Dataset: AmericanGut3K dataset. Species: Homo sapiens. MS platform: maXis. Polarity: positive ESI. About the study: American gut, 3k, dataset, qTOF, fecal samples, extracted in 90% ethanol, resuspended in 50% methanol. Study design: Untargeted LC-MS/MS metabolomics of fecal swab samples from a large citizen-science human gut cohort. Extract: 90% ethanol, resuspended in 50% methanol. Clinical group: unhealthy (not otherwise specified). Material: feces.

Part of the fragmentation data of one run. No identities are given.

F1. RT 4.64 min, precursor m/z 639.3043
[
  301.1553(49)
  302.1564(30)
  304.1364(17)
  329.1503(23)
  429.0519(14)
  429.1558(20)
  431.1820(26)
  516.2324(48)
  637.1684(16)
  639.3016(100)
]

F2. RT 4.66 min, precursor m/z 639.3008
[
  177.1125(17)
  288.1412(18)
  301.1544(51)
  329.1542(28)
  429.1658(64)
  430.1824(19)
  431.1792(28)
  516.2298(61)
  517.2425(18)
  639.3028(100)
]

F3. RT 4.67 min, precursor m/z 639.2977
[
  243.1515(25)
  273.1595(14)
  289.1584(12)
  301.1543(35)
  303.1325(12)
  358.1063(12)
  429.1645(62)
  431.1860(16)
  516.2288(21)
  639.2974(100)
]

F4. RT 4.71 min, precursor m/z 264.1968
[
  103.0564(5)
  121.0660(100)
  122.0664(10)
  127.1109(5)
  138.0919(71)
  264.1966(83)
]

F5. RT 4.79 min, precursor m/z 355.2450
[
  88.9792(7)
  153.0521(7)
  174.9337(6)
  191.1808(7)
  209.1328(6)
  215.1843(9)
  265.9733(7)
  267.1133(7)
  285.0542(6)
  355.2474(100)
]

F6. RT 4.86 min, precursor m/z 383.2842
[
  171.1389(100)
  172.1414(13)
  365.2518(13)
  381.1860(6)
]

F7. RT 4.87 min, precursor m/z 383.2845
[
  171.1387(100)
  172.1424(10)
  365.2544(11)
  381.1853(4)
]

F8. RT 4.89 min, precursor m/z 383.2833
[
  171.1386(100)
  172.1424(11)
  365.2531(8)
]

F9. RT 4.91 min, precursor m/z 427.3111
[
  171.1391(100)
  172.1413(11)
  409.2789(13)
  410.2848(3)
]

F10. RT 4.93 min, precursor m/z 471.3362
[
  133.0865(4)
  171.1390(100)
  172.1425(12)
  453.3079(15)
  454.3115(4)
  469.2054(5)
]

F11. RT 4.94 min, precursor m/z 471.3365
[
  171.1389(100)
  172.1422(11)
  453.3062(19)
  454.3096(4)
]

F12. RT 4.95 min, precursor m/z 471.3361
[
  133.0850(3)
  171.1389(100)
  172.1425(8)
  453.3045(16)
  454.3091(4)
]

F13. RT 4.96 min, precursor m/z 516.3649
[
  89.0598(4)
  133.0866(4)
  171.1390(100)
  172.1429(11)
  497.3315(19)
  498.3361(5)
  514.3573(20)
]

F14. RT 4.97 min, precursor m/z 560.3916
[
  89.0607(4)
  133.0866(5)
  171.1391(100)
  172.1422(11)
  541.3578(16)
  542.3603(3)
  558.3846(34)
]

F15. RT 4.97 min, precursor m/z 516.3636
[
  89.0600(4)
  133.0858(4)
  171.1390(100)
  172.1426(11)
  497.3331(16)
  514.3576(22)
]

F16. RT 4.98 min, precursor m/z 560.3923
[
  89.0599(4)
  133.0871(5)
  171.1390(100)
  172.1418(11)
  541.3581(19)
  542.3625(5)
  558.3855(35)
]

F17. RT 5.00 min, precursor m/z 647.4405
[
  89.0599(7)
  133.0875(5)
  171.1389(100)
  172.1423(10)
  629.4071(8)
  647.4409(17)
]

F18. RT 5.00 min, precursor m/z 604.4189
[
  89.0606(6)
  133.0871(6)
  171.1392(100)
  172.1427(10)
  585.3835(15)
  586.3875(4)
  602.4111(44)
  604.4166(3)
]

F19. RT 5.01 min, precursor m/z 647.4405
[
  89.0599(8)
  133.0874(5)
  171.1388(100)
  172.1425(10)
  177.1139(3)
  629.4119(11)
  630.4131(3)
  647.4409(15)
]

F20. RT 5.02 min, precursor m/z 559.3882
[
  89.0607(3)
  133.0874(4)
  171.1390(100)
  172.1414(13)
  541.3611(20)
  542.3658(4)
  559.3904(8)
]

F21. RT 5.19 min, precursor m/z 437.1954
[
  263.0246(5)
  297.2704(7)
  371.1764(6)
  372.1204(5)
  391.1476(6)
  407.1167(13)
  407.1667(6)
  416.1790(8)
  431.1431(10)
  437.1942(100)
]

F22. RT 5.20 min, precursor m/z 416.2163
[
  83.0493(3)
  107.0870(7)
  119.0864(100)
  120.0885(12)
  121.0940(5)
  129.0531(5)
  135.0803(16)
  136.0835(5)
  258.9937(3)
  391.1425(4)
]

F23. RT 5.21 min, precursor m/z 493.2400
[
  133.1019(20)
  295.2034(12)
  353.2213(13)
  373.2049(16)
  415.2277(12)
  421.1337(18)
  426.1401(19)
  433.2314(34)
  444.1478(15)
  493.2452(100)
]

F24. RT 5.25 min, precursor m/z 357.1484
[
  91.0538(10)
  172.1262(10)
  177.1688(20)
  225.1654(9)
  263.0162(12)
  314.1944(8)
  315.1863(11)
  332.2156(21)
  333.1917(11)
  357.1468(100)
]

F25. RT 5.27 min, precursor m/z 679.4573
[
  118.0925(4)
  129.0682(2)
  157.1066(3)
  355.1696(3)
  357.1490(2)
  391.1562(3)
  559.2767(4)
  677.2968(3)
  677.4047(3)
  679.4616(100)
]

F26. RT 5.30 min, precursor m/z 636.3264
[
  133.0868(24)
  143.0886(29)
  199.1514(100)
  200.1508(34)
  239.1882(25)
  257.1899(69)
  259.1705(30)
  557.2935(34)
  559.2783(46)
  579.2742(40)
]

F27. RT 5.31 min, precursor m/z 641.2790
[
  199.1494(16)
  259.1685(6)
  331.1997(7)
  519.2560(7)
  521.2412(11)
  522.2438(6)
  579.2863(6)
  581.2641(17)
  639.2984(54)
  641.2787(100)
]

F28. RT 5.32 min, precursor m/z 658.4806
[
  115.0741(19)
  117.0913(100)
  131.0720(17)
  175.1317(19)
  185.1545(21)
  233.1752(49)
  291.2239(13)
  349.2539(14)
  535.2947(20)
  655.2939(18)
]

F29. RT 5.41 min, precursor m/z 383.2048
[
  79.0564(10)
  83.0108(8)
  125.0946(15)
  145.0651(7)
  145.1006(16)
  147.0824(7)
  225.1017(13)
  307.2108(10)
  323.1852(7)
  383.2032(100)
]

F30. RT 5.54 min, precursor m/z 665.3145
[
  227.1992(13)
  335.1718(12)
  357.1435(23)
  425.2341(12)
  485.2590(17)
  545.2684(14)
  605.2984(23)
  606.2881(17)
  607.3233(13)
  665.3196(100)
]

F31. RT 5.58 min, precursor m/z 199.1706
[
  85.1016(4)
  102.0944(3)
  109.1012(6)
  131.0763(3)
  155.0571(2)
  187.0540(6)
  197.1748(4)
  199.1706(100)
]

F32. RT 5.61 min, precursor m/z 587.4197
[
  89.0603(5)
  133.0869(6)
  177.1131(3)
  199.1706(100)
  200.1740(12)
  569.3901(19)
  570.3956(6)
  587.4189(20)
]

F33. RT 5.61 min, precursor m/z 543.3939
[
  133.0861(5)
  199.1702(100)
  200.1742(12)
  525.3627(17)
  526.3671(5)
  543.3922(7)
]

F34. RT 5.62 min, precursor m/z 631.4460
[
  89.0600(7)
  133.0875(5)
  199.1698(100)
  200.1738(12)
  613.4147(11)
  614.4202(5)
  631.4459(16)
]

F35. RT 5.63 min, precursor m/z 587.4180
[
  89.0606(3)
  133.0866(5)
  199.1707(100)
  200.1739(14)
  569.3877(10)
  570.3944(5)
  587.4199(12)
]

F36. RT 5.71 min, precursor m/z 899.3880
[
  337.2148(17)
  338.2149(13)
  397.2364(11)
  659.3094(11)
  839.3620(15)
  840.3806(17)
  896.4235(12)
  897.4055(31)
  897.5931(14)
  899.3956(100)
]

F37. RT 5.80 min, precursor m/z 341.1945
[
  83.0840(4)
  91.0539(8)
  99.0481(5)
  121.1051(6)
  123.1157(3)
  162.1375(3)
  185.0238(4)
  225.8768(4)
  271.1476(4)
  341.1943(100)
]

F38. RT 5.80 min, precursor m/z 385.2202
[
  117.0898(2)
  129.0548(2)
  219.2165(2)
  250.0963(2)
  307.2270(2)
  342.2239(2)
  343.2171(2)
  357.1847(7)
  383.1533(3)
  385.2194(100)
]

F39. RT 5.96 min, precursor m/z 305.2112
[
  161.0961(19)
  179.1096(17)
  201.1264(18)
  203.1480(16)
  217.1603(23)
  219.1768(16)
  235.1702(20)
  263.1552(10)
  263.2043(65)
  305.2141(100)
]

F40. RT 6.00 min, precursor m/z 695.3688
[
  133.0853(13)
  457.2640(18)
  515.3004(24)
  517.2905(15)
  575.3260(18)
  635.3439(29)
  636.3406(15)
  637.3214(30)
  693.3417(15)
  695.3594(100)
]

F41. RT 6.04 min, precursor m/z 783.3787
[
  483.2690(33)
  543.2953(22)
  663.3340(18)
  721.3277(19)
  721.3789(20)
  723.3511(42)
  779.4017(23)
  780.3885(29)
  781.3945(91)
  783.3788(100)
]

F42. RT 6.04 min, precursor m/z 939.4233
[
  82.0744(10)
  157.1150(9)
  233.0224(9)
  599.1128(20)
  600.1180(12)
  639.3132(9)
  699.3353(10)
  880.4079(13)
  910.5456(9)
  939.4149(100)
]

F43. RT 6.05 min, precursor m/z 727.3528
[
  89.0601(12)
  177.1162(12)
  297.2420(14)
  385.1812(100)
  386.1840(26)
  487.2694(11)
  667.3293(10)
  725.3835(12)
  725.4433(11)
  727.3558(31)
]

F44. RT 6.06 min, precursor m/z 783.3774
[
  543.2910(19)
  661.3630(19)
  663.3412(18)
  721.3837(40)
  722.3774(24)
  723.3525(34)
  779.3842(34)
  780.3874(23)
  781.3998(97)
  783.3791(100)
]

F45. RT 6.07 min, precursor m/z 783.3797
[
  177.1136(13)
  481.2843(10)
  661.3508(13)
  663.3505(12)
  719.3542(11)
  721.3736(10)
  723.3450(18)
  780.3860(18)
  781.3974(100)
  783.3760(57)
]

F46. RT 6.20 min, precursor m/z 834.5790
[
  89.0608(8)
  133.0866(15)
  177.1126(8)
  227.2018(100)
  228.2049(16)
  817.5476(5)
  832.5436(7)
  833.0443(6)
  834.5792(82)
]

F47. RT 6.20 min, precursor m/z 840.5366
[
  133.0871(2)
  227.2021(4)
  228.2081(3)
  639.3563(3)
  836.5800(2)
  837.5031(12)
  838.0049(11)
  838.5053(6)
  839.0110(2)
  840.5385(100)
]

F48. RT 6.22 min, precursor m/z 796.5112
[
  133.0882(3)
  227.2014(3)
  228.2062(2)
  595.3297(3)
  792.5616(2)
  793.4757(7)
  793.9769(8)
  794.4753(4)
  794.9825(2)
  796.5114(100)
]

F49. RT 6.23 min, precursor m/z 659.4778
[
  89.0604(7)
  133.0871(8)
  227.2018(100)
  228.2048(16)
  641.4467(9)
  642.4526(4)
  659.4775(15)
]

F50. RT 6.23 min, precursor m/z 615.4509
[
  89.0602(5)
  133.0869(6)
  227.2018(100)
  228.2053(14)
  597.4225(10)
  615.4496(12)
]

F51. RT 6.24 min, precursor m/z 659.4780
[
  89.0605(5)
  133.0867(7)
  177.1124(4)
  227.2017(100)
  228.2049(16)
  641.4474(14)
  642.4523(5)
  659.4778(23)
]

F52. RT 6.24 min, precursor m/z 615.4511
[
  89.0606(5)
  133.0869(6)
  227.2020(100)
  228.2055(15)
  597.4205(11)
  598.4247(3)
  615.4515(12)
]

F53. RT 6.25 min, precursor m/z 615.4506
[
  89.0603(5)
  133.0871(6)
  177.1130(4)
  227.2017(100)
  228.2052(16)
  597.4217(17)
  598.4244(6)
  615.4502(19)
]

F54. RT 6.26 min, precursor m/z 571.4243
[
  89.0605(4)
  133.0872(5)
  227.2019(100)
  228.2049(16)
  553.3951(14)
  554.3969(4)
  571.4256(8)
]

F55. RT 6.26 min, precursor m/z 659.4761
[
  89.0601(6)
  133.0871(6)
  227.2015(100)
  228.2048(14)
  641.4469(9)
  642.4538(3)
  659.4767(14)
]

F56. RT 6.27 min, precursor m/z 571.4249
[
  89.0600(4)
  133.0869(4)
  227.2017(100)
  228.2047(15)
  553.3952(13)
  554.3990(4)
  571.4249(9)
]

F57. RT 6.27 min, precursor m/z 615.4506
[
  89.0603(5)
  133.0867(6)
  227.2017(100)
  228.2052(16)
  597.4218(11)
  598.4245(4)
  615.4501(13)
]

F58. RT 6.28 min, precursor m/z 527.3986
[
  227.2017(100)
  228.2046(15)
  509.3681(14)
  510.3724(4)
  527.3982(4)
]

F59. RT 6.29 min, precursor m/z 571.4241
[
  89.0600(4)
  133.0871(4)
  227.2016(100)
  228.2048(15)
  553.3947(15)
  554.3994(5)
  571.4247(9)
]

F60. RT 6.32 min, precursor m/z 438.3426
[
  227.2017(100)
  228.2037(21)
  421.3174(13)
  438.3445(3)
]

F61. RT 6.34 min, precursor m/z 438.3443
[
  133.0845(3)
  227.2020(100)
  228.2054(14)
  421.3174(15)
  438.3410(3)
]

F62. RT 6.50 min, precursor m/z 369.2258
[
  121.0630(5)
  122.0680(6)
  133.1045(7)
  135.1187(9)
  179.1471(6)
  227.1275(13)
  228.1341(5)
  259.7091(6)
  367.2678(9)
  369.2270(100)
]

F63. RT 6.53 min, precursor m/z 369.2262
[
  93.0564(5)
  151.1525(6)
  177.1647(5)
  227.1259(19)
  228.0909(4)
  309.2824(7)
  324.3271(8)
  367.2686(11)
  367.6747(5)
  369.2288(100)
]

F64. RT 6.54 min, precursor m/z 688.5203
[
  89.0594(48)
  133.0818(32)
  209.1200(24)
  210.1178(20)
  247.2083(32)
  374.7689(21)
  648.2913(20)
  671.5148(29)
  685.4383(22)
  688.5245(100)
]

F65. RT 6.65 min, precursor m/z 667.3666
[
  325.2744(11)
  427.2865(8)
  487.2990(11)
  547.3254(13)
  605.3626(8)
  607.3448(21)
  664.3829(11)
  664.4534(6)
  665.3857(26)
  667.3662(100)
]

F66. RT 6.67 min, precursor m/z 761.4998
[
  131.0788(4)
  183.1037(4)
  184.0742(4)
  199.1311(4)
  325.2817(4)
  383.2869(4)
  585.3477(5)
  705.3781(5)
  759.4960(5)
  761.5007(100)
]

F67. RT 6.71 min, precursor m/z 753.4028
[
  133.0858(6)
  513.3242(7)
  633.3633(10)
  693.3806(16)
  749.4103(7)
  749.4583(19)
  750.4670(28)
  751.4247(33)
  751.5200(6)
  753.4024(100)
]

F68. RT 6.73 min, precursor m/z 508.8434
[
  133.0855(8)
  211.2158(9)
  255.2333(100)
  256.2392(18)
  313.2414(8)
  327.2076(10)
  331.2632(9)
  387.2426(8)
  447.2711(15)
  507.2910(42)
]

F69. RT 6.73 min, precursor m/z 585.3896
[
  227.1966(6)
  243.1544(5)
  287.1468(5)
  462.2887(10)
  522.3129(17)
  523.3142(8)
  582.2904(10)
  582.3354(56)
  583.3368(20)
  585.3957(100)
]

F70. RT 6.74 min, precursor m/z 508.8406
[
  89.0582(27)
  109.0999(7)
  133.0877(20)
  144.0773(8)
  211.2110(7)
  227.2057(8)
  255.2331(100)
  256.2336(15)
  448.2784(10)
  507.2873(35)
]

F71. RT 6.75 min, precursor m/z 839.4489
[
  539.3313(11)
  599.3554(12)
  659.3727(9)
  719.3972(16)
  720.4016(8)
  779.4100(17)
  780.4359(7)
  836.4396(7)
  837.4523(33)
  839.4385(100)
]

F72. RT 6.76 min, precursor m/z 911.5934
[
  255.2327(16)
  256.2379(9)
  789.3953(4)
  849.4119(4)
  851.4625(3)
  907.6471(9)
  908.6523(6)
  909.4476(21)
  909.6368(4)
  911.5883(100)
]

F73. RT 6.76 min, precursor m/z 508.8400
[
  89.0625(16)
  133.0862(15)
  211.2077(10)
  227.2030(8)
  232.1293(5)
  242.2879(7)
  255.2323(100)
  256.2404(11)
  395.2152(5)
  507.2948(19)
]

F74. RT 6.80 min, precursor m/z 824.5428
[
  255.2332(3)
  256.2334(2)
  595.3263(2)
  596.3351(1)
  820.5884(2)
  821.5099(1)
  821.5942(2)
  824.5424(100)
]

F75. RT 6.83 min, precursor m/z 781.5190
[
  779.5129(100)
  781.5184(11)
]

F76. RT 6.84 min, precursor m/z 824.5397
[
  255.2326(4)
  256.2382(1)
  257.2376(1)
  820.5815(3)
  824.5416(100)
]

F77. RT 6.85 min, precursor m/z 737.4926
[
  735.4868(100)
  737.4935(10)
]

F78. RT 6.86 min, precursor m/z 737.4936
[
  735.4865(100)
  737.4934(10)
]

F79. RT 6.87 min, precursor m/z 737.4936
[
  735.4865(100)
  737.4930(12)
]

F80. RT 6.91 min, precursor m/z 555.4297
[
  255.2332(100)
  256.2360(19)
  257.2407(3)
  537.4006(16)
  538.4056(4)
  555.4296(6)
]

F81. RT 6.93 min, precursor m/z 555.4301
[
  255.2330(100)
  256.2359(17)
  537.4004(14)
  538.4024(5)
  555.4285(6)
]

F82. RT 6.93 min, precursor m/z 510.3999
[
  255.2333(100)
  256.2366(21)
  493.3742(10)
  494.3750(3)
  510.4012(9)
]

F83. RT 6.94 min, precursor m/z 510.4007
[
  255.2334(100)
  256.2365(16)
  493.3733(15)
  494.3750(4)
  510.4014(8)
]

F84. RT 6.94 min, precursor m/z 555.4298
[
  255.2331(100)
  256.2362(16)
  537.4004(12)
  538.4021(4)
  555.4303(6)
]

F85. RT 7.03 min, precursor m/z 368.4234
[
  130.0618(6)
  157.1007(4)
  186.0642(7)
  191.0711(6)
  197.1530(5)
  219.1204(5)
  283.1716(4)
  351.2404(5)
  368.4250(100)
]

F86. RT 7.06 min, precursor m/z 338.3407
[
  112.0432(52)
  223.2429(35)
  254.2757(35)
  268.2806(36)
  283.1412(53)
  321.3284(41)
  336.2224(32)
  336.2986(100)
]

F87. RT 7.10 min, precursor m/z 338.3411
[
  83.0861(10)
  86.0629(9)
  119.0905(11)
  149.1307(12)
  191.1935(10)
  240.2314(15)
  254.2427(11)
  321.3177(12)
  336.2957(11)
  338.3453(100)
]

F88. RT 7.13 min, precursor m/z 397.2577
[
  99.1195(5)
  125.1383(6)
  145.1052(7)
  173.1362(6)
  185.1342(5)
  189.0269(6)
  331.9813(8)
  380.3947(7)
  395.3688(22)
  397.2576(100)
]

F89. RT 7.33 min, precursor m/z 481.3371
[
  89.0610(33)
  95.0870(8)
  107.0866(6)
  133.0893(16)
  177.1133(18)
  221.1376(13)
  251.1779(5)
  283.2647(100)
  284.2682(35)
  479.3326(30)
]

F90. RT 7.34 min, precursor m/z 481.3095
[
  89.0584(6)
  107.0712(5)
  124.0790(4)
  133.0877(30)
  177.1121(7)
  237.1221(4)
  283.2632(83)
  284.2636(16)
  479.3317(16)
  481.3076(100)
]

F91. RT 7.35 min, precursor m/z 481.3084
[
  89.0608(15)
  95.0847(3)
  123.1165(3)
  133.0866(14)
  177.1124(10)
  283.2642(56)
  284.2681(7)
  470.8235(4)
  479.3308(4)
  481.3065(100)
]

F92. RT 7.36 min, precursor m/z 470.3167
[
  95.0857(16)
  166.0921(12)
  210.1231(9)
  232.1296(12)
  283.2616(100)
  284.2711(15)
  349.2272(9)
  453.3163(9)
  468.3629(9)
  470.3118(24)
]

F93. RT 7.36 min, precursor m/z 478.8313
[
  89.0614(17)
  98.9834(6)
  133.0875(10)
  177.1151(12)
  221.1405(5)
  232.1310(7)
  239.2418(9)
  283.2642(100)
  284.2643(9)
  365.1728(4)
]

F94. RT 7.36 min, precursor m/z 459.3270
[
  87.0459(6)
  89.0571(19)
  133.0860(23)
  177.1136(25)
  178.1161(6)
  221.1372(5)
  283.2648(100)
  284.2654(17)
  309.1953(6)
  457.3492(58)
]

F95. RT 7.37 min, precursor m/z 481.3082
[
  89.0607(7)
  133.0862(9)
  177.1134(4)
  178.1178(2)
  283.2628(42)
  284.2700(11)
  470.3073(2)
  478.3004(2)
  479.3283(2)
  481.3076(100)
]

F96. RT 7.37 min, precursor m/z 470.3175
[
  125.1307(8)
  133.0857(6)
  166.0968(7)
  210.1220(7)
  236.1618(6)
  283.2124(12)
  283.2627(100)
  284.2700(30)
  351.2049(7)
  470.3212(16)
]

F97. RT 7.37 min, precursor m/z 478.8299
[
  89.0598(7)
  97.0977(8)
  133.0854(18)
  134.0915(7)
  177.1122(13)
  265.1683(7)
  283.2643(100)
  284.2678(25)
  475.3019(5)
  477.3109(6)
]

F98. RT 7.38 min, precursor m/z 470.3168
[
  87.0396(4)
  89.0597(10)
  159.1023(5)
  215.0618(5)
  239.2314(10)
  283.2629(100)
  284.2678(28)
  399.2169(6)
  447.4369(6)
  468.3138(8)
]

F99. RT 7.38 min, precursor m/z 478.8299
[
  85.1035(9)
  95.0895(12)
  133.0839(30)
  171.1387(6)
  220.9236(6)
  223.0686(6)
  265.1632(8)
  267.1680(7)
  283.2646(100)
  284.2612(14)
]

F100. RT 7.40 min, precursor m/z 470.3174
[
  81.0715(20)
  166.0871(14)
  177.1160(16)
  200.1364(15)
  239.2432(21)
  283.2082(17)
  283.2643(100)
  284.2661(38)
  468.4307(22)
  470.3131(31)
]

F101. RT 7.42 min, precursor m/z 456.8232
[
  89.0608(15)
  111.1212(15)
  133.0878(50)
  165.1622(14)
  199.1680(23)
  218.1018(17)
  283.2672(100)
  284.2723(14)
  364.3165(15)
  455.2981(16)
]

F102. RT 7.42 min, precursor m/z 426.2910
[
  83.0862(68)
  109.1024(23)
  113.1351(36)
  275.1970(35)
  283.2658(100)
  298.1888(26)
  317.2961(23)
  322.3119(58)
  417.6985(40)
  423.2945(26)
]

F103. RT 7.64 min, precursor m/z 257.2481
[
  81.0694(56)
  131.1088(69)
  143.1066(100)
  153.1316(52)
  163.1521(48)
  168.0507(62)
  177.1626(67)
  195.1782(69)
  215.0728(50)
  238.1765(54)
]

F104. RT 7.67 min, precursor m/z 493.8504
[
  89.0595(32)
  90.0620(14)
  113.1351(9)
  155.0975(10)
  199.1272(11)
  232.1259(10)
  251.1786(10)
  255.2440(16)
  283.2647(100)
  477.3961(10)
]

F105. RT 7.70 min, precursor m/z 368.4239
[
  125.9566(1)
  184.8989(1)
  193.0031(2)
  240.0379(2)
  240.0771(1)
  243.8404(1)
  248.7949(2)
  268.9858(1)
  295.1820(1)
  368.4247(100)
]

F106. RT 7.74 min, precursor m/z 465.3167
[
  85.1029(8)
  89.0611(8)
  126.0947(8)
  166.0854(9)
  191.1068(7)
  255.2410(24)
  286.2691(14)
  299.0730(8)
  405.3049(28)
  465.3214(100)
]

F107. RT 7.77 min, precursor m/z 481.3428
[
  125.0590(1)
  163.1479(2)
  211.1351(2)
  231.1861(2)
  269.1596(2)
  284.2640(2)
  311.2906(2)
  448.4590(3)
  479.3312(4)
  481.3496(100)
]

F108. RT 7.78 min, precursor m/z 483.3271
[
  97.1023(3)
  144.1017(4)
  442.2337(4)
  481.3539(100)
  483.3305(14)
]

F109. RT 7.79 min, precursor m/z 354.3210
[
  89.0447(13)
  113.0791(10)
  131.0879(10)
  184.0786(9)
  256.1660(9)
  295.2829(11)
  313.2963(29)
  331.3018(100)
  332.3055(33)
  354.3189(63)
]

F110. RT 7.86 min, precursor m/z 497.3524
[
  87.0456(22)
  89.0594(18)
  171.1392(35)
  177.1156(34)
  199.1264(28)
  311.2939(100)
  312.2957(34)
  494.3132(43)
  494.8133(21)
  495.3258(25)
]

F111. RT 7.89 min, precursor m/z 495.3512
[
  89.0608(27)
  102.0672(4)
  133.0851(17)
  177.1116(15)
  221.1422(6)
  227.2047(5)
  267.2682(4)
  311.2959(100)
  312.2997(23)
  493.3426(4)
]

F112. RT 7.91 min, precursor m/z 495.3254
[
  87.0425(3)
  89.0610(23)
  98.9839(6)
  133.0856(16)
  177.1095(8)
  221.1414(7)
  267.2695(4)
  311.2958(71)
  312.3010(23)
  495.3228(100)
]

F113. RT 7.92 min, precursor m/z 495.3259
[
  89.0604(20)
  133.0849(11)
  155.1008(6)
  159.1019(4)
  177.1146(16)
  221.1398(9)
  267.2748(5)
  311.2948(83)
  312.2993(24)
  495.3240(100)
]

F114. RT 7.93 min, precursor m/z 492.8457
[
  89.0599(17)
  131.0712(5)
  133.0872(17)
  146.0682(5)
  171.1355(6)
  177.1133(8)
  311.2385(8)
  311.2966(100)
  312.2999(12)
  441.1663(5)
]

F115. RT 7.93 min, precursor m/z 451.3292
[
  98.9855(8)
  133.0856(13)
  161.1221(8)
  183.1733(16)
  184.1793(11)
  227.1959(15)
  228.2082(9)
  283.2649(8)
  311.2947(100)
  312.2914(9)
]

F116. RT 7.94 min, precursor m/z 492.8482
[
  83.0881(12)
  89.0575(21)
  102.0699(10)
  117.0958(10)
  124.0780(11)
  133.0839(28)
  311.2974(100)
  312.3036(29)
  313.2974(11)
  439.2502(13)
]

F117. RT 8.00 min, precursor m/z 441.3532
[
  111.1173(5)
  129.0687(4)
  268.0580(5)
  319.2808(9)
  321.3189(6)
  338.3453(5)
  439.2374(5)
  441.3576(100)
]

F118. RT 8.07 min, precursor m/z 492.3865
[
  85.1032(6)
  125.0997(6)
  164.1009(6)
  175.1543(9)
  192.1118(6)
  239.1542(12)
  273.1234(7)
  311.2981(100)
  312.2957(10)
  361.2292(7)
]
